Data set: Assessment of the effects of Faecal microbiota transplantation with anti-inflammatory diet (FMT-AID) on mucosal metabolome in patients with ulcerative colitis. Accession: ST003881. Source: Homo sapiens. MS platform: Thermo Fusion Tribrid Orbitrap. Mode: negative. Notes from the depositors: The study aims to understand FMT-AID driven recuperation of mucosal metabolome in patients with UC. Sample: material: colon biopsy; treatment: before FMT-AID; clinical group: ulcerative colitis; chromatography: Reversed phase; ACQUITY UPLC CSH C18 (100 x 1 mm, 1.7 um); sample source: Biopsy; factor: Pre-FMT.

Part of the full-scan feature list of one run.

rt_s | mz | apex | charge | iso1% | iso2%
122 | 461.0672 | 2.6e4 | - | - | -
122 | 191.0268 | 2.3e4 | - | - | -
122 | 345.0954 | 2.3e4 | - | - | -
124 | 342.9886 | 1.4e5 | - | - | -
124 | 523.0552 | 1.2e5 | 1 | 19 | -
124 | 166.0181 | 9.5e4 | - | - | -
124 | 456.0855 | 7.0e4 | - | - | -
124 | 495.1195 | 6.8e4 | - | - | -
124 | 503.0940 | 6.4e4 | - | - | -
124 | 446.1197 | 6.4e4 | - | - | -
124 | 567.1003 | 6.3e4 | - | - | -
124 | 290.0662 | 5.9e4 | - | - | -
124 | 310.0257 | 5.8e4 | - | - | -
124 | 275.0533 | 5.2e4 | - | - | -
124 | 243.0725 | 5.1e4 | - | - | -
124 | 140.0355 | 4.9e4 | - | - | -
124 | 384.0828 | 4.2e4 | - | - | -
124 | 462.0419 | 3.2e4 | - | - | -
124 | 492.1252 | 3.1e4 | - | - | -
124 | 300.0166 | 3.0e4 | - | - | -
124 | 133.9919 | 2.9e4 | - | - | -
124 | 375.0156 | 2.8e4 | - | - | -
124 | 265.0454 | 2.7e4 | - | - | -
124 | 306.0723 | 2.7e4 | - | - | -
124 | 405.1056 | 2.5e4 | - | - | -
124 | 299.1361 | 2.4e4 | - | - | -
124 | 355.0562 | 2.4e4 | - | - | -
124 | 410.0799 | 2.4e4 | - | - | -
124 | 386.9959 | 2.3e4 | - | - | -
124 | 264.0291 | 2.3e4 | - | - | -
124 | 458.1214 | 2.2e4 | - | - | -
124 | 349.0905 | 1.6e4 | - | - | -
124 | 69.7597 | 1.6e4 | - | - | -
126 | 319.0794 | 2.3e5 | 1 | 13 | -
126 | 200.0569 | 1.2e5 | - | - | -
126 | 244.0603 | 9.6e4 | - | - | -
126 | 307.0567 | 9.5e4 | - | - | -
126 | 316.0425 | 6.2e4 | - | - | -
126 | 301.0222 | 5.1e4 | - | - | -
126 | 347.0745 | 5.0e4 | - | - | -
126 | 359.0051 | 3.7e4 | - | - | -
126 | 130.9443 | 3.3e4 | - | - | -
126 | 317.0634 | 3.1e4 | - | - | -
126 | 259.0580 | 3.1e4 | - | - | -
126 | 333.0588 | 2.9e4 | - | - | -
126 | 72.2669 | 2.7e4 | - | - | -
126 | 335.0744 | 2.7e4 | - | - | -
126 | 103.0038 | 2.6e4 | - | - | -
126 | 413.0880 | 2.6e4 | - | - | -
126 | 443.0731 | 2.5e4 | - | - | -
126 | 487.1338 | 2.5e4 | - | - | -
126 | 410.0892 | 2.4e4 | - | - | -
126 | 333.0328 | 2.3e4 | - | - | -
126 | 112.0153 | 2.2e4 | - | - | -
126 | 206.0497 | 2.2e4 | - | - | -
126 | 76.5145 | 2.1e4 | - | - | -
126 | 112.9879 | 1.7e4 | - | - | -
126 | 72.2676 | 1.6e4 | - | - | -
127 | 333.0952 | 2.2e5 | - | - | -
127 | 243.0704 | 1.5e5 | - | - | -
127 | 357.0566 | 1.5e5 | 1 | 12 | -
127 | 110.0249 | 1.1e5 | - | - | -
127 | 289.0783 | 1.1e5 | - | - | -
127 | 306.0693 | 8.0e4 | - | - | -
127 | 331.0796 | 7.6e4 | - | - | -
127 | 152.0353 | 6.3e4 | - | - | -
127 | 259.0080 | 5.8e4 | - | - | -
127 | 540.0454 | 4.9e4 | - | - | -
127 | 82.9541 | 3.9e4 | - | - | -
127 | 280.0370 | 3.0e4 | - | - | -
127 | 289.0568 | 2.9e4 | - | - | -
127 | 328.0413 | 2.8e4 | - | - | -
127 | 409.0283 | 2.6e4 | - | - | -
127 | 363.0225 | 2.6e4 | - | - | -
127 | 347.0279 | 2.3e4 | - | - | -
127 | 344.9887 | 2.3e4 | - | - | -
127 | 514.1073 | 2.1e4 | - | - | -
127 | 268.0638 | 1.9e4 | - | - | -
129 | 387.9862 | 2.1e5 | - | - | -
129 | 327.0248 | 1.6e5 | - | - | -
129 | 370.9759 | 1.2e5 | - | - | -
129 | 243.0689 | 9.5e4 | - | - | -
129 | 269.0595 | 7.8e4 | - | - | -
129 | 289.0766 | 6.5e4 | - | - | -
129 | 306.0673 | 5.6e4 | - | - | -
129 | 377.9574 | 5.0e4 | - | - | -
129 | 329.0222 | 4.7e4 | - | - | -
129 | 213.0022 | 4.1e4 | - | - | -
129 | 231.0994 | 3.5e4 | - | - | -
129 | 290.9409 | 3.2e4 | - | - | -
129 | 404.9766 | 2.4e4 | - | - | -
129 | 369.0091 | 2.3e4 | - | - | -
129 | 332.0556 | 2.1e4 | - | - | -
129 | 112.0235 | 2.1e4 | - | - | -
129 | 455.9739 | 2.1e4 | - | - | -
129 | 379.9544 | 1.7e4 | - | - | -
129 | 303.0188 | 1.6e4 | - | - | -
131 | 75.0086 | 1.8e5 | - | - | -
131 | 308.0631 | 1.5e5 | 1 | 13 | -
131 | 126.9052 | 1.4e5 | - | - | -
